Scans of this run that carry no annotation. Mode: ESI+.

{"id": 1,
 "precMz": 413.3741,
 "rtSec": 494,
 "m_z": [95.0877, 149.0980, 150.0964, 151.0751, 161.1300, 173.1302, 174.1024, 175.1159, 175.1481, 188.1195, 189.0882, 189.1267, 190.1400, 203.1452],
 "y": [167, 1000, 126, 127, 92, 73, 148, 296, 96, 119, 66, 942, 77, 77]}

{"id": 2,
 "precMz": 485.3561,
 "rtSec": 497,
 "m_z": [110.0765, 124.1177, 146.9154, 175.0744, 185.1392, 195.1143, 197.0827, 253.1483, 259.1374, 283.2733, 321.2755, 322.2624, 483.3887, 485.3549],
 "y": [58, 63, 59, 86, 60, 72, 86, 63, 57, 83, 620, 70, 64, 1000]}

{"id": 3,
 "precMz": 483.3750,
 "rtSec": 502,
 "m_z": [123.0387, 165.0930, 209.0832, 221.1111, 233.1039, 235.0975, 243.1618, 283.2590, 321.2790, 453.3670, 454.3618, 467.2994, 481.3624, 483.3778],
 "y": [46, 64, 53, 52, 45, 52, 86, 62, 86, 208, 54, 46, 193, 1000]}

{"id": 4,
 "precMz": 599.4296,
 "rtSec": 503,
 "m_z": [206.0649, 319.1898, 320.1969, 337.2039, 338.2042, 355.2141],
 "y": [51, 194, 75, 1000, 180, 166]}

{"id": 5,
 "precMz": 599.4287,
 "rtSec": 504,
 "m_z": [133.1018, 186.0949, 295.1106, 298.1939, 319.1937, 320.1923, 321.2017, 325.2015, 337.2029, 338.1686, 338.2028, 355.2127, 356.2221],
 "y": [47, 43, 44, 40, 187, 120, 51, 63, 1000, 50, 197, 184, 64]}

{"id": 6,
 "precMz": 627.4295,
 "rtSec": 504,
 "m_z": [95.0913, 101.0635, 127.1172, 223.0982, 295.1828, 317.2418, 321.2184, 325.2114, 326.2123, 337.2046, 349.2130, 463.2415, 624.3011, 627.4303],
 "y": [45, 55, 55, 50, 61, 41, 40, 1000, 143, 84, 170, 44, 40, 74]}

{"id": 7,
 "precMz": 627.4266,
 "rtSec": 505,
 "m_z": [133.0888, 138.1105, 203.0332, 233.1443, 233.1832, 235.1339, 239.1813, 257.2278, 263.2355, 321.2273, 325.2082, 326.2134, 349.2088, 605.4635],
 "y": [81, 69, 70, 79, 68, 74, 71, 70, 79, 73, 1000, 361, 167, 90]}

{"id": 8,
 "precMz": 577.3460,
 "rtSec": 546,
 "m_z": [135.0090, 175.0905, 195.7752, 205.0425, 240.9191, 246.1061, 279.1577, 308.9071, 334.8575, 361.1481, 557.3942, 577.3470],
 "y": [64, 67, 75, 57, 57, 62, 55, 57, 61, 61, 69, 1000]}

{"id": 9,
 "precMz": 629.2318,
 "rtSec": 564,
 "m_z": [147.1037, 164.1384, 226.0593, 237.1136, 317.1177, 329.2387, 331.1017, 332.1010, 333.1052, 343.0529, 343.1014, 344.1067, 450.8104, 626.4343],
 "y": [56, 65, 75, 66, 90, 104, 1000, 186, 58, 80, 336, 144, 64, 57]}

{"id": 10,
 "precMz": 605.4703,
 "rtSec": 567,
 "m_z": [175.1136, 265.0549, 268.0930, 307.2205, 308.2137, 309.1116, 321.1199, 321.2375, 322.2407, 352.8408, 352.9315, 382.8299, 479.2800, 605.4694],
 "y": [61, 68, 65, 420, 61, 113, 80, 342, 68, 86, 70, 98, 81, 1000]}

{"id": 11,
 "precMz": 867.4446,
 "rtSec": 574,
 "m_z": [89.0657, 133.0878, 135.0069, 186.1265, 191.1271, 213.1080, 307.1688, 393.2914, 417.2609, 445.2314, 495.2879, 811.5156, 865.6221, 867.4496],
 "y": [118, 91, 84, 65, 99, 129, 64, 84, 60, 100, 103, 76, 221, 1000]}

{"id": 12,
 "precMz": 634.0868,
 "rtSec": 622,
 "m_z": [158.9689, 164.9180, 172.0361, 223.1008, 225.1096, 226.9527, 283.1161, 294.9347, 362.9211, 392.7446, 429.2235, 430.9193, 457.2580, 632.4997],
 "y": [87, 100, 61, 60, 51, 1000, 61, 78, 395, 54, 58, 79, 65, 104]}

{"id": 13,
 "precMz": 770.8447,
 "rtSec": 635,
 "m_z": [89.0643, 121.1181, 133.0893, 191.1249, 199.0766, 199.0983, 226.9526, 294.9364, 295.1442, 325.1549, 362.9275, 408.1064, 409.2456, 430.9118],
 "y": [63, 63, 138, 69, 67, 70, 1000, 63, 75, 84, 294, 65, 67, 382]}

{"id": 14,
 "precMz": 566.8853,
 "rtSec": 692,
 "m_z": [90.9831, 121.0673, 149.0631, 156.9848, 158.9676, 161.0173, 162.0502, 209.1152, 226.9526, 227.9626, 237.1112, 279.1606, 303.1973],
 "y": [155, 56, 46, 44, 654, 69, 51, 43, 1000, 71, 48, 42, 42]}

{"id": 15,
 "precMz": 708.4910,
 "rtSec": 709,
 "m_z": [135.0062, 205.0852, 226.9500, 237.1105, 298.9707, 325.0883, 351.1941, 379.1687, 438.1979, 607.3892, 639.4942, 640.4937, 641.4944, 663.4582],
 "y": [149, 68, 215, 88, 185, 68, 72, 69, 65, 72, 1000, 351, 161, 70]}

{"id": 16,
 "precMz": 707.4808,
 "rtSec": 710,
 "m_z": [158.9646, 181.0837, 193.0844, 226.9486, 227.9539, 275.0929, 337.2758, 371.0745, 409.1765, 607.3850, 639.4960, 640.4970, 641.4995, 663.4614],
 "y": [89, 133, 70, 191, 77, 92, 113, 71, 110, 87, 1000, 581, 81, 83]}

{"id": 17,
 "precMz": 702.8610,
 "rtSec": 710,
 "m_z": [158.9685, 209.0824, 213.9361, 226.9517, 228.9540, 237.1587, 294.9394, 298.0295, 362.9263, 417.2730, 430.9195, 605.5403, 626.5178, 639.4999],
 "y": [162, 50, 68, 1000, 60, 55, 128, 62, 302, 52, 57, 59, 55, 139]}

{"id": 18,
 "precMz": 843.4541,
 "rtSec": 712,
 "m_z": [90.9829, 129.0939, 158.9665, 162.0468, 163.0045, 181.0876, 215.0709, 226.9546, 227.9535, 258.1216, 291.1492, 309.1163, 430.9125, 554.9944],
 "y": [106, 49, 392, 50, 48, 56, 53, 1000, 95, 48, 53, 72, 77, 54]}

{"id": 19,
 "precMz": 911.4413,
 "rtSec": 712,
 "m_z": [90.9834, 158.9644, 226.9532, 270.9761, 294.9440, 362.9268, 500.9516, 639.4855, 640.5005],
 "y": [76, 104, 1000, 49, 101, 51, 46, 76, 55]}

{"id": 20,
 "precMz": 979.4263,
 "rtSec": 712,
 "m_z": [129.0921, 158.9697, 211.0922, 226.9536, 247.1066, 294.9379, 296.9929, 298.1284, 298.9683, 315.0013, 362.9299, 435.9799, 523.1558, 800.4670],
 "y": [59, 122, 55, 1000, 57, 70, 57, 48, 71, 48, 118, 49, 48, 59]}

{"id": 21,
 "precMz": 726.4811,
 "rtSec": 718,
 "m_z": [685.4358, 686.4393, 687.4423],
 "y": [1000, 410, 137]}

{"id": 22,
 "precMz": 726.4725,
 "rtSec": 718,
 "m_z": [685.4371, 686.4429, 687.4430],
 "y": [1000, 371, 100]}

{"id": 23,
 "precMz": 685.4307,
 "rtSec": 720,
 "m_z": [685.4376],
 "y": [1000]}

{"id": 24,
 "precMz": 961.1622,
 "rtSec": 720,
 "m_z": [226.9527, 273.1068, 293.1712, 294.1568, 294.9408, 295.1105, 295.1532, 296.1553, 297.1634, 298.1387, 298.9629, 301.1412, 685.4332, 686.4333],
 "y": [667, 71, 66, 73, 548, 100, 1000, 162, 77, 101, 71, 70, 153, 229]}

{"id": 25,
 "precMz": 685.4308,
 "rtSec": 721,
 "m_z": [685.4376],
 "y": [1000]}

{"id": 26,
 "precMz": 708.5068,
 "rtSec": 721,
 "m_z": [123.0459, 226.9508, 298.9717, 495.2636, 496.2655, 551.2145, 551.3326, 552.3258, 607.3944, 608.4028, 639.5059, 663.4582, 664.4655, 665.4667],
 "y": [74, 99, 81, 505, 227, 71, 1000, 488, 755, 529, 80, 819, 409, 75]}

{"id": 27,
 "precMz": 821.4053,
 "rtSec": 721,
 "m_z": [177.1140, 226.9577, 685.4409, 686.4402, 687.4410],
 "y": [46, 145, 1000, 418, 177]}

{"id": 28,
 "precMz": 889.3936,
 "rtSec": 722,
 "m_z": [90.9824, 141.0733, 147.1084, 158.9673, 226.9522, 227.9846, 229.1074, 230.1414, 249.1515, 340.0429, 483.1127, 545.3013, 627.9744, 685.4326],
 "y": [102, 64, 63, 571, 1000, 68, 106, 71, 64, 63, 63, 71, 62, 88]}

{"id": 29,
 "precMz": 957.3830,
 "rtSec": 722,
 "m_z": [158.9684, 221.1168, 226.9536, 291.1573, 293.1375, 293.1754, 294.9409, 295.1512, 296.1062, 296.1515, 297.1649, 381.0515, 685.4523, 686.4324],
 "y": [68, 53, 1000, 93, 209, 93, 130, 580, 52, 148, 72, 53, 60, 75]}

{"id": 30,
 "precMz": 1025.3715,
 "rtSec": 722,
 "m_z": [193.0830, 226.9518, 293.1131, 296.1237, 359.1609, 362.9271, 363.1764, 363.2513, 364.1922, 365.1331, 365.1946, 367.1707, 367.2043, 368.1739],
 "y": [76, 1000, 53, 55, 67, 282, 142, 138, 62, 91, 231, 148, 63, 62]}

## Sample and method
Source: Mus musculus
Instrument: maXis 4G
Extract: methanol-water (7:3)
Material: feces
Treatment: phenylalanocholic, leucocholic and tyrosocholic acid gavage
Time: time point 2
Dataset: Bile acids gavage experiment
